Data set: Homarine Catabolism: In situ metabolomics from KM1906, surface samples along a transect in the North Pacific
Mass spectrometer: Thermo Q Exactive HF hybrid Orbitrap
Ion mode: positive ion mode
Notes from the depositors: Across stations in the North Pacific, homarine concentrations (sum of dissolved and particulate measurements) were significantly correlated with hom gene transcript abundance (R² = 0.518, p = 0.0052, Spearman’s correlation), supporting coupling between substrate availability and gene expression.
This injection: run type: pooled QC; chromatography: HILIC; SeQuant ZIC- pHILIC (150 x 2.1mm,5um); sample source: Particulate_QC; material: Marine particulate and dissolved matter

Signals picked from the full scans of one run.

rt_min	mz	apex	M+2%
5.86	159.149	5.6e4	-
5.86	288.290	5.4e4	-
5.86	232.129	5.0e4	-
5.86	398.994	4.6e4	-
5.86	193.134	3.8e4	-
5.86	144.077	3.8e4	-
5.86	709.516	3.7e4	-
5.88	292.014	1.2e5	-
5.88	336.326	8.3e4	-
5.88	221.084	7.3e4	-
5.88	189.114	6.3e4	-
5.88	190.050	4.8e4	-
5.88	129.103	4.8e4	-
5.88	144.087	4.2e4	-
5.88	230.060	3.8e4	-
5.88	316.285	3.5e4	-
5.89	253.093	1.4e5	-
5.89	141.114	1.1e5	-
5.89	315.301	7.4e4	-
5.89	149.014	6.0e4	-
5.89	330.060	5.6e4	-
5.89	165.991	5.3e4	-
5.89	384.403	4.7e4	-
5.89	227.212	4.5e4	-
5.89	234.134	3.2e4	-
5.89	286.213	3.1e4	-
5.89	359.205	3.0e4	-
5.91	156.991	9.0e4	-
5.91	392.288	6.5e4	-
5.91	112.095	3.6e4	-
5.91	432.388	3.5e4	-
5.92	272.970	1.8e5	-
5.92	279.159	8.2e4	-
5.92	122.097	5.5e4	-
5.92	158.986	3.1e4	-
5.92	73.085	2.8e4	-
5.92	162.076	2.7e4	-
5.94	241.155	1.1e5	-
5.94	278.117	1.1e5	-
5.94	195.027	9.1e4	-
5.94	202.144	4.0e4	-
5.94	181.015	3.7e4	-
5.94	200.968	3.6e4	-
5.94	411.989	3.4e4	-
5.94	147.984	3.1e4	-
5.94	169.002	3.0e4	-
5.94	60.058	2.5e4	-
5.96	89.080	4.5e4	-
5.96	227.176	4.2e4	-
5.96	143.154	4.0e4	-
5.96	243.207	3.6e4	-
5.96	181.122	3.2e4	-
5.96	163.148	2.9e4	-
5.96	258.280	2.6e4	-
5.96	334.311	2.5e4	-
5.97	218.139	9.5e4	-
5.97	258.207	4.4e4	-
5.97	357.099	4.0e4	-
5.97	493.328	3.5e4	-
5.97	138.091	2.6e4	-
5.97	226.108	2.4e4	-
5.99	289.249	1.1e5	-
5.99	220.133	8.4e4	-
5.99	234.186	4.4e4	-
5.99	245.194	4.2e4	-
5.99	663.455	3.8e4	-
5.99	111.081	3.3e4	-
5.99	125.096	2.9e4	-
5.99	261.243	2.7e4	-
5.99	242.223	2.5e4	-
6.00	275.075	4.9e4	-
6.00	97.065	3.8e4	-
6.00	214.180	2.5e4	-
6.00	260.151	2.5e4	-
6.00	289.041	2.4e4	-
6.02	151.097	4.7e4	-
6.02	228.232	4.4e4	-
6.02	253.118	4.0e4	-
6.03	123.081	2.7e4	-
6.03	482.406	2.4e4	-
6.05	105.070	4.6e4	-
6.05	214.984	4.2e4	-
6.06	203.184	2.4e4	-
6.06	241.004	2.3e4	-
6.06	246.243	2.3e4	-
6.08	164.136	3.2e4	-
6.08	438.379	3.0e4	-
6.08	401.288	2.5e4	-
6.09	119.126	2.7e4	-
6.14	126.078	4.6e4	-
6.14	208.170	3.5e4	-
6.19	203.139	4.6e4	-
6.22	107.061	3.5e4	-
6.22	125.082	3.4e4	-
6.23	112.062	1.3e5	-
6.23	186.113	8.2e4	-
6.23	212.074	5.8e4	-
6.23	96.056	4.8e4	-
6.23	371.327	4.0e4	-
6.25	312.229	3.6e4	-
6.25	354.337	2.5e4	-
6.27	192.123	1.8e5	-
6.28	69.045	7.6e4	-
6.30	84.056	2.6e4	-
6.30	244.129	2.6e4	-
6.31	384.359	5.0e4	-
6.31	128.107	2.8e4	-
6.31	122.060	2.5e4	-
6.31	211.170	2.4e4	-
6.33	97.051	2.7e4	-
6.33	153.091	2.3e4	-
6.34	226.053	2.9e4	-
6.36	142.123	4.7e4	-
6.36	155.118	2.4e4	-
6.36	170.027	2.3e4	-
6.39	171.138	4.1e4	-
6.41	230.248	8.7e4	-
6.41	60.058	3.2e4	-
6.41	257.153	2.3e4	-
6.41	302.306	2.3e4	-
6.42	278.903	2.7e4	-
6.42	133.064	2.3e4	-
6.44	188.092	1.4e5	-
6.44	155.082	1.0e5	-
6.44	210.135	3.4e4	-
6.44	123.081	2.3e4	-
6.45	240.109	8.4e4	-
6.45	107.086	2.8e4	-
6.45	234.134	2.4e4	-
6.45	128.107	2.3e4	-
6.47	159.028	2.1e5	-
6.47	138.043	1.0e5	-
6.47	154.123	2.6e4	-
6.48	128.954	7.6e4	-
6.48	342.108	4.4e4	-
6.48	127.087	2.6e4	-
6.50	230.175	4.0e4	-
6.50	124.040	2.6e4	-
6.51	273.254	4.3e4	-
6.51	198.099	3.6e4	-
6.51	119.036	2.6e4	-
6.53	187.108	1.3e5	-
6.53	400.888	6.0e4	-
6.53	144.138	3.2e4	-
6.53	100.040	2.9e4	-
6.55	233.121	1.1e5	-
6.55	113.048	3.8e4	-
6.55	242.223	2.4e4	-
6.56	244.264	3.6e4	-
6.61	261.121	6.7e4	-
6.61	364.137	6.7e4	-
6.61	396.917	5.0e4	-
6.61	183.107	4.7e4	-
6.61	474.894	3.5e4	-
6.61	238.108	3.4e4	-
6.61	244.118	3.3e4	-
6.61	176.066	2.8e4	-
6.61	187.144	2.6e4	-
6.61	226.211	2.4e4	-
6.62	98.091	1.0e5	-
6.62	250.080	8.8e4	-
6.62	113.048	7.6e4	-
6.62	370.296	2.6e4	-
6.62	318.301	2.6e4	-
6.62	340.394	2.3e4	-
6.64	245.096	4.1e4	-
6.64	204.079	3.8e4	-
6.65	99.056	6.9e4	-
6.65	332.186	3.5e4	-
6.65	101.060	2.9e4	-
6.65	204.123	2.3e4	-
6.67	60.058	2.8e4	-
6.68	268.140	4.4e4	-
6.68	137.027	3.3e4	-
6.68	156.102	3.0e4	-
6.68	211.170	2.6e4	-
6.68	111.081	2.3e4	-
6.70	148.097	4.7e4	-
6.70	478.079	4.3e4	-
6.70	199.058	3.7e4	-
6.70	181.015	2.7e4	-
6.70	231.123	2.6e4	-
6.70	342.203	2.3e4	-
6.71	103.956	2.8e4	-
6.71	536.167	2.6e4	-
6.71	149.117	2.6e4	-
6.71	160.023	2.5e4	-
6.73	303.166	2.7e4	-
6.73	344.155	2.5e4	-
6.73	447.348	2.3e4	-
6.74	334.311	2.9e4	-
6.76	382.083	1.1e5	-
6.76	60.058	4.6e4	-
6.76	224.128	4.4e4	-
6.76	162.076	4.3e4	-
6.76	273.127	3.2e4	-
6.76	154.086	2.7e4	-
6.76	327.078	2.7e4	-
6.76	133.134	2.5e4	-
6.76	191.164	2.5e4	-
